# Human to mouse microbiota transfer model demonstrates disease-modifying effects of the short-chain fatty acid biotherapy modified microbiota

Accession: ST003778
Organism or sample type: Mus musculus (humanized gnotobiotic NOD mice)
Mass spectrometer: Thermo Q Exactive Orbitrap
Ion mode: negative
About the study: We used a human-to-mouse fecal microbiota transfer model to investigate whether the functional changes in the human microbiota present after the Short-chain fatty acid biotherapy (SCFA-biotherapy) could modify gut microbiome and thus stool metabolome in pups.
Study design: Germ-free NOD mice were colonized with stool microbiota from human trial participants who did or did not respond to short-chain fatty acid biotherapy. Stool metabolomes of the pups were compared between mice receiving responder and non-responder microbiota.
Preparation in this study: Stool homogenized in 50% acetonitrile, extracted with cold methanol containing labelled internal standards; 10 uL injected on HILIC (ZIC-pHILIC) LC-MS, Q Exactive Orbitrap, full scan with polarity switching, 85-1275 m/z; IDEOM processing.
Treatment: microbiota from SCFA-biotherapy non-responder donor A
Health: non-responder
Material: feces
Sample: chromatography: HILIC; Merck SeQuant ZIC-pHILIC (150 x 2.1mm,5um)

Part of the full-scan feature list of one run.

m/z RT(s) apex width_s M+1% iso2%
493.3350 187 7.1e6 16 36 -
477.3036 187 4.7e6 22 - -
491.3195 187 3.6e6 14 37 -
575.4670 187 2.6e6 13 - -
461.2483 187 2.5e6 18 52 -
465.3039 188 2.8e7 17 31 -
479.3193 188 4.5e6 16 - -
593.4778 189 5.1e6 15 - -
573.4518 189 2.6e6 12 53 -
507.3139 190 5.5e6 23 47 -
591.4625 192 3.1e6 11 - -
481.2984 193 6.2e6 18 29 -
355.2851 194 1.2e7 32 - -
567.4620 194 3.8e6 15 - -
311.2957 194 3.8e6 14 - -
309.2798 195 2.4e7 40 22 -
523.3055 195 2.9e6 9 - -
325.1843 197 3.1e6 5 - -
495.3106 197 2.8e6 10 - -
329.2488 198 3.4e7 40 27 -
356.2888 198 3.1e6 14 - -
337.3110 198 3.1e6 15 - -
327.2329 199 9.1e7 38 - -
283.2654 199 4.3e7 53 - -
307.2644 199 8.4e6 21 - -
564.5069 200 3.0e6 6 - -
295.2642 201 6.0e6 22 - -
281.2739 201 5.7e6 5 - -
483.2715 201 3.7e6 8 - -
305.2486 202 2.3e7 46 - -
279.2742 202 1.0e7 34 - -
303.2329 203 4.5e7 37 23 -
301.2172 203 2.7e7 31 - -
279.2647 203 1.9e7 36 - -
269.2488 203 1.2e7 29 - -
281.2806 203 9.6e6 15 - -
281.2067 203 6.8e6 11 - -
281.2991 203 4.1e6 11 - -
497.2923 203 3.9e6 4 - -
309.2226 203 3.0e6 5 - -
328.2364 205 2.3e7 35 - -
281.1974 205 5.4e6 18 - -
637.5371 205 5.1e6 34 - -
535.4717 206 1.1e7 24 - -
279.2327 207 3.0e9 49 20 -
281.2485 207 1.3e9 59 20 1
255.2328 207 4.8e8 46 18 2
277.2172 207 4.2e8 37 19 -
559.4725 207 3.3e7 20 - -
561.4877 207 2.7e7 25 50 -
633.5093 207 2.0e7 29 - -
251.2014 207 5.1e6 14 - -
265.2170 207 5.0e6 15 - -
469.2560 207 4.4e6 20 - -
389.2460 207 4.1e6 13 - -
635.5242 207 1.5e7 28 44 -
284.2676 207 1.3e7 22 - -
306.2518 207 6.8e6 35 - -
331.2640 207 6.1e6 23 - -
493.2936 207 6.0e6 34 - -
279.1912 208 1.2e7 34 - -
557.4557 208 8.8e6 17 - -
253.2172 209 9.1e7 36 21 -
279.2583 209 1.6e7 21 - -
533.4557 209 4.4e6 4 - -
267.2328 210 2.1e7 29 - -
269.2122 210 5.8e6 19 - -
343.2278 210 5.2e6 33 - -
509.2871 210 4.1e6 24 - -
241.2172 211 1.2e8 35 17 -
299.2592 211 6.6e7 32 - -
227.2015 211 4.6e7 27 - -
302.2206 211 7.4e6 29 - -
294.2156 211 5.5e6 13 - -
310.2832 211 4.9e6 22 - -
92.0656 211 4.1e6 22 - -
560.4754 212 1.1e7 26 - -
563.5012 212 8.2e6 26 - -
171.1027 212 4.1e6 12 - -
634.5106 213 7.7e6 35 - -
369.2633 213 4.3e6 6 - -
295.2277 214 4.9e7 34 - -
297.2433 215 9.7e7 28 21 -
293.2120 215 2.6e7 28 - -
300.2623 215 1.4e7 31 - -
228.2049 215 8.4e6 24 - -
631.4922 215 5.2e6 19 - -
239.2017 215 3.9e6 23 - -
537.4866 215 3.7e6 18 - -
289.1279 216 1.8e7 53 - -
322.1167 216 7.4e6 17 - -
293.1759 216 5.1e6 28 - -
609.5081 216 4.8e6 13 - -
268.2362 216 4.6e6 35 - -
320.2282 216 4.9e6 26 - -
309.2226 216 3.6e6 15 - -
271.2280 217 1.5e7 21 18 -
296.2314 217 1.2e7 26 - -
199.1703 217 1.2e7 14 - -
309.2069 217 7.1e6 31 - -
312.2278 217 4.8e6 12 - -
281.2807 218 8.5e6 37 - -
493.3335 218 3.0e6 22 - -
488.2750 219 8.0e6 24 - -
289.6298 219 6.6e6 30 - -
226.1120 219 4.5e6 13 - -
279.1817 220 1.4e7 26 - -
281.1967 220 6.2e6 16 - -
325.2381 221 2.7e6 21 - -
313.2383 222 8.7e7 22 24 -
281.1304 222 2.3e7 16 40 -
323.1245 223 1.2e7 34 45 -
316.1344 224 5.8e6 12 - -
369.2642 224 3.6e6 19 - -
325.2021 224 2.9e6 15 - -
311.2226 225 1.6e7 30 - -
255.1330 225 5.4e6 27 - -
247.1625 225 3.6e6 29 - -
563.2672 225 3.2e6 8 - -
583.2760 226 4.2e6 24 - -
211.1339 226 3.8e6 33 - -
349.2156 226 3.1e6 13 - -
279.2837 226 1.0e7 6 - -
316.2573 226 3.3e6 20 - -
483.3106 228 8.0e6 24 36 -
322.6182 229 2.6e6 12 - -
315.2547 230 1.2e7 21 - -
531.2981 230 5.7e6 24 - -
486.3300 230 4.1e6 43 - -
171.1390 230 3.9e6 12 - -
157.1232 231 1.8e7 19 - -
496.2675 232 4.2e6 16 - -
305.1755 232 3.0e6 7 - -
179.0912 233 9.5e6 19 - -
324.2178 233 2.9e6 14 - -
377.2319 233 2.7e6 7 - -
485.3268 234 1.0e7 61 - -
322.2434 234 3.7e6 25 - -
279.2926 235 6.0e6 7 - -
571.2872 235 3.4e6 27 - -
609.5092 236 2.8e6 29 - -
279.2834 237 7.7e6 11 - -
482.2518 237 6.7e6 35 - -
281.2988 237 3.3e6 11 - -
279.1746 238 7.8e6 9 - -
359.1896 238 6.5e6 30 - -
279.2741 239 5.7e6 19 - -
281.2899 239 2.6e6 13 - -
290.6374 241 1.5e7 41 - -
143.1076 241 4.0e6 44 - -
297.1131 242 5.9e6 48 - -
287.2227 243 5.1e6 22 - -
565.2829 245 9.2e6 45 - -
279.2917 245 5.8e6 7 - -
291.1376 245 4.8e6 22 - -
373.2590 245 2.9e6 51 - -
481.2984 245 2.6e6 22 - -
281.2993 246 3.9e6 15 - -
399.2753 246 2.6e6 41 - -
353.2695 247 8.6e6 78 - -
279.1825 247 6.8e6 12 - -
155.1077 247 4.4e6 18 - -
580.3251 247 2.5e6 9 - -
566.2862 248 3.2e6 37 - -
259.2065 248 2.8e6 40 - -
282.1383 249 6.1e7 46 40 -
329.2326 249 1.9e7 42 21 -
269.1757 249 2.9e6 27 - -
487.3423 250 2.3e7 41 - -
452.2780 250 2.1e7 43 28 -
331.2486 250 1.2e7 19 - -
556.3249 250 4.6e6 30 - -
375.1845 250 4.5e6 24 - -
403.2701 251 1.5e7 27 26 -
339.1558 251 1.1e7 38 25 -
279.2585 254 6.0e6 6 - -
488.3457 254 7.6e6 38 - -
297.6730 254 4.4e6 21 - -
438.2622 255 3.1e7 39 25 -
433.3320 255 3.3e6 5 - -
277.1564 256 4.5e6 14 - -
401.2532 256 2.9e6 18 - -
297.1712 257 6.6e6 34 - -
279.1732 257 5.7e6 26 - -
393.2275 257 4.5e6 47 - -
290.1359 258 4.2e7 52 - -
281.2068 258 2.7e6 7 - -
424.2467 259 6.2e6 25 39 -
581.2781 259 5.1e6 48 - -
595.3492 259 2.9e6 29 - -
449.3263 259 2.5e6 35 - -
263.1302 260 3.8e6 28 - -
445.1990 260 2.7e6 33 - -
457.3683 261 2.8e7 58 34 7
517.3172 261 8.0e6 50 - -
471.3468 261 4.1e6 64 - -
391.2115 261 2.5e6 52 - -
279.1822 263 6.8e6 14 - -
281.1976 263 3.3e6 7 - -
279.2587 264 4.3e6 16 - -
